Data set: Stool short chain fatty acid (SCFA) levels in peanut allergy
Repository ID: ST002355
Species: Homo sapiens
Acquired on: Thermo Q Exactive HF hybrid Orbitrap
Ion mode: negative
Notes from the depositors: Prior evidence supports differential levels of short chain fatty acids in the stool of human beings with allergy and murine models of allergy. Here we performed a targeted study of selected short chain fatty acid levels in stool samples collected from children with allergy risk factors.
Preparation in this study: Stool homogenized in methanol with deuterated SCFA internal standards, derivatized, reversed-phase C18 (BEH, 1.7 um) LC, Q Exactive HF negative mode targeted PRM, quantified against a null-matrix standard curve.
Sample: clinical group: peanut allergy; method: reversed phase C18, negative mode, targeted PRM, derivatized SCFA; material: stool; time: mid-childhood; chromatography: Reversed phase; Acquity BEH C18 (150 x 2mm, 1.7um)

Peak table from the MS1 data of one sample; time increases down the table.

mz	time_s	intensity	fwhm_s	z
271.064	342	2.0e4	15	-
181.016	342	1.1e4	2	-
227.092	342	1.0e4	42	-
250.915	342	7.4e3	5	-
168.947	342	9.7e3	4	-
231.863	342	8.6e3	5	-
151.039	342	8.0e3	6	-
384.874	342	6.7e3	3	-
362.940	342	2.4e4	31	-
194.007	342	2.0e4	3	-
162.911	342	1.7e4	21	-
385.879	342	1.1e4	72	-
400.909	342	1.1e4	9	-
469.912	342	9.7e3	26	-
222.919	342	7.7e3	13	-
187.933	342	2.5e4	156	-
159.981	342	9.4e3	5	-
240.924	342	8.5e3	7	-
196.343	343	1.7e4	6	-
297.961	343	1.4e4	5	-
262.075	343	1.2e4	2	-
176.816	343	1.4e4	18	-
180.929	343	1.2e4	7	-
181.016	343	1.2e4	2	-
257.102	343	1.2e4	14	-
164.894	343	8.0e3	3	-
452.871	343	1.1e4	4	-
343.006	343	1.0e4	2	-
437.848	343	1.0e4	10	-
448.070	343	1.5e4	3	-
450.071	343	1.3e4	6	-
159.101	343	1.3e4	5	-
235.114	343	1.2e4	4	-
215.009	344	3.0e4	3	-
246.936	344	2.5e4	58	-
477.973	344	2.3e4	6	-
300.996	344	2.1e4	4	-
294.885	344	1.9e4	145	-
333.966	344	1.8e4	7	-
237.053	344	1.4e4	3	-
